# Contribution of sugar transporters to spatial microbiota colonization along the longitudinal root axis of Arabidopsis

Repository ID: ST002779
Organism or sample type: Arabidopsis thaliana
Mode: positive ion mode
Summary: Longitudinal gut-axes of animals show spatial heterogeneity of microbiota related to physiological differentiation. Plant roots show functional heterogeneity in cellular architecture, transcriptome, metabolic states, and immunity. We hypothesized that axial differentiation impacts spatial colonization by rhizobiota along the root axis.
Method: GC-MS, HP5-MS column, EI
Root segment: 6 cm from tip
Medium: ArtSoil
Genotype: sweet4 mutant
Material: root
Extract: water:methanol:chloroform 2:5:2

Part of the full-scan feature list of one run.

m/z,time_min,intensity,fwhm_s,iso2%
156.1,17.12,3.8e4,2,9
183.1,17.12,2.9e4,2,-
128.1,17.12,2.8e4,1,-
414.2,17.12,2.2e5,1,16
242.1,17.12,6.6e4,2,-
325.1,17.12,3.1e4,1,18
333.1,17.20,3.8e4,2,-
103.0,17.20,1.9e4,2,-
218.1,17.38,2.6e4,2,10
315.1,17.83,2.2e4,2,15
73.1,17.91,5.8e4,2,-
217.1,17.91,2.0e4,2,-
299.1,17.92,5.4e4,2,15
387.2,17.92,4.2e4,2,22
247.1,17.92,2.0e4,2,11
217.1,18.25,1.9e4,3,-
318.1,18.56,2.3e4,2,18
204.1,19.01,8.7e4,2,10
73.1,19.01,3.8e4,4,-
217.1,19.04,2.5e4,3,-
355.1,19.13,2.2e4,2,23
186.1,19.51,2.0e4,2,6
217.1,19.96,1.6e6,2,11
73.1,19.96,9.7e5,2,10
271.1,19.96,6.3e5,2,11
147.1,19.96,6.2e5,2,13
169.1,19.96,4.8e5,2,8
243.1,19.96,3.5e5,2,29
103.1,19.96,3.4e5,2,5
129.1,19.96,3.1e5,2,20
319.2,19.96,3.1e5,2,-
191.1,19.96,2.4e5,2,10
204.1,19.96,1.5e5,2,-
205.1,19.96,1.3e5,2,-
230.1,19.96,1.3e5,2,-
320.2,19.96,1.2e5,2,-
189.1,19.96,1.1e5,2,-
229.1,19.96,9.8e4,2,-
257.1,19.96,9.4e4,2,-
231.1,19.96,8.6e4,2,-
133.0,19.96,8.2e4,2,12
157.1,19.96,7.9e4,2,15
117.0,19.96,7.6e4,2,12
259.1,19.96,5.8e4,2,11
321.2,19.96,5.8e4,2,7
143.1,19.96,5.3e4,2,-
203.1,19.96,5.2e4,2,-
155.1,19.96,4.9e4,2,-
291.1,19.96,4.7e4,2,-
215.1,19.96,4.3e4,2,-
347.2,19.96,3.5e4,2,25
247.1,19.96,3.4e4,2,12
306.1,19.96,3.1e4,2,-
293.1,19.96,2.9e4,2,-
232.1,19.96,2.8e4,2,-
101.0,19.96,2.1e4,2,-
69.0,19.96,2.1e4,2,-
227.1,19.96,2.1e4,2,-
307.1,19.96,1.9e4,2,11
292.1,19.96,1.9e4,2,-
361.2,19.96,5.0e6,2,17
437.2,19.96,8.5e5,2,21
451.3,19.96,3.7e5,2,22
331.2,19.96,1.5e5,2,23
221.1,19.96,8.7e4,2,13
305.1,19.96,6.4e4,2,-
345.1,19.96,4.8e4,2,-
450.3,19.96,4.0e4,2,-
241.1,19.96,2.9e4,2,-
233.1,19.96,2.7e4,2,-
435.2,19.96,2.6e4,2,-
183.0,19.96,2.4e4,2,29
317.1,19.96,2.0e4,2,-
145.1,19.96,1.8e4,2,-
355.1,19.97,5.0e4,2,23
429.1,19.97,3.5e4,2,-
281.1,19.97,3.4e4,2,19
239.2,20.02,1.9e4,2,-
239.2,20.11,2.5e4,2,5
185.1,20.58,4.7e4,2,3
361.2,20.58,3.1e4,2,16
204.1,20.67,3.7e4,2,12
361.2,20.67,3.0e4,2,16
217.1,20.67,2.4e4,2,-
355.1,20.74,5.2e4,2,24
221.1,20.74,4.9e4,2,15
281.0,20.74,4.7e4,2,18
73.1,20.74,4.5e4,3,-
429.1,20.74,4.2e4,2,-
267.2,21.12,2.4e4,2,-
267.2,21.20,2.7e4,3,-
148.0,21.22,2.4e4,3,-
204.1,21.40,2.7e4,2,12
355.1,21.47,7.6e4,2,24
221.1,21.47,7.3e4,2,13
281.0,21.47,5.9e4,2,-
73.1,21.47,5.4e4,2,-
429.1,21.47,5.2e4,2,-
295.1,21.47,2.5e4,2,21
503.2,21.47,2.1e4,2,-
